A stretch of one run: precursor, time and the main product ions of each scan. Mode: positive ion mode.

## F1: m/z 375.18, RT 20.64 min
mass/charge: 245.055 262.969 263.932 297.027 317.213 329.184 339.175 347.138 356.228 357.089
int: 5 100 5 6 4 8 10 5 17 64

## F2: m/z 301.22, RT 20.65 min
mass/charge: 108.979 145.051 159.057 173.078 177.132 179.029 189.168 191.076 213.212 219.021 227.114 241.001 245.089 255.158 256.100 257.078 259.049 265.101 269.292 273.082 283.118 284.067
int: 4 5 7 8 4 4 5 4 4 5 6 4 52 100 5 7 4 17 8 11 85 5

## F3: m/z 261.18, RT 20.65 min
mass/charge: 95.096 98.051 107.033 112.123 113.960 115.031 126.057 128.075 132.986 142.148 154.039 155.888 161.095 163.193 168.046 177.204 179.042 181.050 185.039 188.957 191.001 197.139 198.090 201.059 202.085 203.253 214.064 215.161 216.197 217.245 217.988 219.056 228.928 233.221 243.096 244.103
int: 6 23 4 10 5 35 24 5 5 12 13 5 19 23 11 5 19 20 100 4 11 79 83 17 7 14 12 25 16 9 5 27 5 14 99 17

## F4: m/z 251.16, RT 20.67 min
mass/charge: 182.034 194.988 233.090
int: 24 100 8

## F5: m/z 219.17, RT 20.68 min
mass/charge: 191.044 201.050 203.104
int: 5 12 100

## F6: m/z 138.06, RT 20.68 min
mass/charge: 68.949 70.988 95.925 109.971 120.999 123.095
int: 8 6 100 32 15 5

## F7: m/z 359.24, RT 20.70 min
mass/charge: 230.924 255.080 271.262 281.129 295.179 297.240 303.357 313.127 314.219 315.362 323.091 331.058 340.186 341.081 342.179
int: 4 6 4 7 6 6 4 17 12 5 19 4 5 100 9

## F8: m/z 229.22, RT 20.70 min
mass/charge: 183.109 187.021 193.121 201.082 211.013
int: 6 6 10 9 100

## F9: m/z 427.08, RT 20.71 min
mass/charge: 263.206 268.188 269.126 281.015 286.979 300.304 301.042 315.038 329.219 339.258 353.034 363.013 364.218 366.818 369.256 371.031 377.216 381.108 382.273 383.228 385.264 390.280 391.189 395.018 408.065 409.180 410.113
int: 4 6 9 5 7 9 7 6 8 4 9 25 11 10 8 48 4 24 13 14 5 7 33 8 28 100 6

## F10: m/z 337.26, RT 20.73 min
mass/charge: 103.064 277.024 283.093 291.051 293.055 295.163 301.077 304.984 319.173
int: 5 5 5 13 6 5 20 4 100

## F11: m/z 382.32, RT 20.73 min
mass/charge: 174.903 255.069 301.230 309.672 310.337 319.062 322.206 323.019 324.166 326.230 336.175 336.947 337.722 338.413 340.853 346.151 347.125 350.213 364.121 365.153
int: 32 4 9 5 5 38 5 9 6 7 9 12 10 4 12 18 8 6 100 32

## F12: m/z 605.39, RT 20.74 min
mass/charge: 283.253 436.279 441.092 477.267 507.220 533.069 540.870 545.284 546.448 559.166 560.303 566.878 574.885 587.056 587.962
int: 4 6 9 7 5 6 4 100 11 6 4 6 4 50 4

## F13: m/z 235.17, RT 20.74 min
mass/charge: 109.077 121.127 123.093 133.051 135.131 149.190 161.170 163.034 164.952 167.105 171.119 175.004 179.003 188.996 191.140 191.980 193.073 199.005 207.057 217.110 218.167 219.900 235.173
int: 11 4 4 5 4 4 5 10 45 22 5 16 59 17 14 10 34 7 80 100 4 7 62

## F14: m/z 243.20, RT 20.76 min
mass/charge: 189.213 207.057 215.071 225.089 226.033
int: 7 57 4 100 4

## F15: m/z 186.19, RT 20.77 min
mass/charge: 73.981 87.953 99.977 101.963 116.065 125.921 126.845 138.105 140.078 143.974 158.158 167.983 169.130
int: 10 48 6 32 21 29 13 8 7 23 4 100 9

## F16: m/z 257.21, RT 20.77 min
mass/charge: 169.015 197.094 203.150 215.194 221.192 222.085 229.149 239.082 240.229
int: 6 6 8 10 46 5 6 100 6

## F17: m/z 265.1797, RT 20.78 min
mass/charge: 134.975 148.978 163.076 166.892 189.121 190.993 205.033 209.101 219.124 223.063 229.156 237.147 247.072 248.116
int: 38 11 11 11 4 65 5 100 24 4 8 9 68 5

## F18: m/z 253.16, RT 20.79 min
mass/charge: 100.947 133.113 147.057 149.105 161.157 163.110 191.163 197.088 203.123 204.155 217.150 235.098
int: 11 4 8 4 7 8 4 5 36 9 5 100

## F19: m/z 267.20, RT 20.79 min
mass/charge: 109.043 123.078 193.163 207.215 209.181 211.048 221.065 225.053 231.207 239.181 249.015
int: 6 5 5 5 4 24 14 5 11 5 100

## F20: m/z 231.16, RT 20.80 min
mass/charge: 170.973 181.182 185.059 189.140 199.018 203.045 213.040 216.938
int: 10 4 53 9 100 12 30 4

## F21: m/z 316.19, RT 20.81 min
mass/charge: 186.042 215.089 232.072 270.063 271.223 298.078
int: 12 11 100 33 5 38

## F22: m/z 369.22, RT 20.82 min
mass/charge: 243.139 250.955 275.154 305.184 309.067 315.255 323.031 324.077 333.159 334.076 341.156 350.133 351.119 352.167
int: 8 5 4 4 5 7 19 8 31 5 4 11 100 17

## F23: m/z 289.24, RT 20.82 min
mass/charge: 162.159 191.144 225.143 228.973 231.159 243.139 244.189 253.256 261.213 271.069 272.001
int: 5 29 5 4 5 10 5 9 21 100 7

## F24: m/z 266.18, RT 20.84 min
mass/charge: 135.032 136.069 148.869 177.983 191.105 191.978 202.048 207.980 208.987 210.077 220.092 223.119 230.219 238.198 248.089 249.156
int: 26 24 9 5 16 57 4 9 29 100 23 4 5 12 59 6

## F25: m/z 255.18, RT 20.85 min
mass/charge: 94.945 106.993 109.073 112.945 116.969 121.132 123.081 124.999 135.025 137.062 140.946 149.073 151.062 163.057 165.163 167.074 181.005 184.981 195.010 197.124 198.990 203.164 205.141 209.090 219.127 227.232 237.095 255.180
int: 14 4 13 6 19 11 6 5 14 9 5 22 42 8 7 7 7 10 4 5 5 5 100 10 7 5 56 9

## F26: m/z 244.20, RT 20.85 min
mass/charge: 208.048 216.130 226.025
int: 16 5 100

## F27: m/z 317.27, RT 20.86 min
mass/charge: 232.091 233.083 253.018 271.112 281.121 285.016 299.123
int: 9 15 4 28 7 5 100

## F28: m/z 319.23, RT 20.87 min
mass/charge: 233.142 255.202 261.157 273.101 275.210 283.136 301.197
int: 12 10 36 16 4 14 100

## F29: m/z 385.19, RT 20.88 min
mass/charge: 277.225 331.145 349.021 367.061 368.130
int: 10 16 41 100 4

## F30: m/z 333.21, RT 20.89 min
mass/charge: 271.142 273.105 287.163 297.064 305.050 315.097 315.891
int: 5 6 15 14 7 100 7

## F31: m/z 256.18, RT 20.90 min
mass/charge: 95.078 95.986 104.930 107.080 109.084 112.994 113.920 116.994 118.065 120.988 122.886 123.933 134.950 136.142 137.146 138.104 149.140 150.092 151.152 152.048 163.152 164.097 166.037 167.050 168.196 184.990 196.156 205.118 206.177 211.977 214.156 220.090 221.125 229.090 238.107 239.123
int: 19 8 11 8 15 7 6 10 7 6 6 6 21 14 6 7 15 16 35 41 8 8 7 11 8 10 8 49 100 15 15 12 8 7 50 36

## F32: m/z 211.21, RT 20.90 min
mass/charge: 81.028 95.025 97.054 109.053 111.128 123.074 125.072 137.022 155.146 165.197 168.999 183.061 193.066 194.064 196.037
int: 6 8 13 9 5 12 9 9 10 20 42 21 100 7 7

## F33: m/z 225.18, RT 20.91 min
mass/charge: 165.179 167.092 179.069 183.138 189.099 197.064 207.036 208.191 225.184
int: 9 5 24 7 20 11 100 6 14

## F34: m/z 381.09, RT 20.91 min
mass/charge: 235.145 254.221 279.034 299.185 306.935 309.010 317.245 331.285 335.291 336.344 345.205 349.038 363.000 363.969
int: 7 8 7 5 9 6 5 5 12 5 7 10 100 6

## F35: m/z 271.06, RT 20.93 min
mass/charge: 104.941 131.021 145.080 152.858 157.054 165.028 171.099 172.958 181.100 193.160 199.102 210.955 212.128 215.004 217.041 225.014 227.075 229.048 235.038 243.227 252.196 253.115 254.157
int: 5 29 29 52 15 6 4 5 15 6 17 8 4 20 28 11 5 15 43 13 15 100 11

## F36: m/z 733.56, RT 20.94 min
mass/charge: 233.198 345.071 371.064 423.797 449.283 465.998 497.097 513.222 525.051 527.091 545.135 549.170 561.628 569.370 574.222 586.204 588.404 593.372 613.461 641.944 644.993 667.028 689.276 690.309 708.789 714.881 715.396 716.269 717.441
int: 8 12 14 11 39 31 26 18 9 35 6 12 12 36 33 8 12 5 28 12 58 7 65 23 18 76 75 100 8

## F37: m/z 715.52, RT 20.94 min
mass/charge: 251.219 290.947 349.181 369.231 373.314 445.298 453.232 455.059 491.234 508.961 515.866 542.839 554.038 584.279 588.290 593.250 608.943 634.924 643.285 651.289 653.463 656.865 669.137 679.371 681.324 697.102 698.360
int: 17 7 14 16 14 8 17 19 15 9 30 14 6 4 28 15 10 20 9 7 6 9 31 34 12 100 39

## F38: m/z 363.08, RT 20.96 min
mass/charge: 159.153 175.072 217.015 218.019 235.089 236.258 291.056 301.189 303.107 305.139 307.045 315.915 317.130 321.148 327.077 331.218 335.073 344.144 345.118 346.053
int: 4 5 13 15 36 10 8 6 15 12 5 4 21 5 18 7 6 18 100 7

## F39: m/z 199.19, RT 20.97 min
mass/charge: 80.969 81.885 83.024 83.984 86.079 94.056 95.000 95.981 98.047 108.023 111.079 121.111 123.013 125.010 125.994 128.964 139.150 140.161 143.122 153.181 155.129 157.063 157.967 166.958 170.982 171.908 181.077 182.024 184.116
int: 6 7 13 14 4 5 5 9 10 14 5 5 4 7 5 5 8 5 14 6 9 43 8 8 39 4 100 14 8

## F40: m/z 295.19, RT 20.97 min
mass/charge: 206.970 221.042 227.035 235.182 239.138 249.133 252.236 254.057 259.180 263.223 277.112 280.004 295.187
int: 5 14 6 6 29 12 6 4 19 11 100 4 18

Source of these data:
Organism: Spheciospongia vesparium
MS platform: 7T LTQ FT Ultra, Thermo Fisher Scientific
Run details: setting: near-shore hard bottom reef; method: reverse phase LC, positive ESI, FT-ICR; material: seawater dissolved organic matter extract; treatment: exhalent seawater
Title: MetaboLights MTBLS281 - GNPS Sponge exhalent seawater contains a unique chemical profile of dissolved organic matter
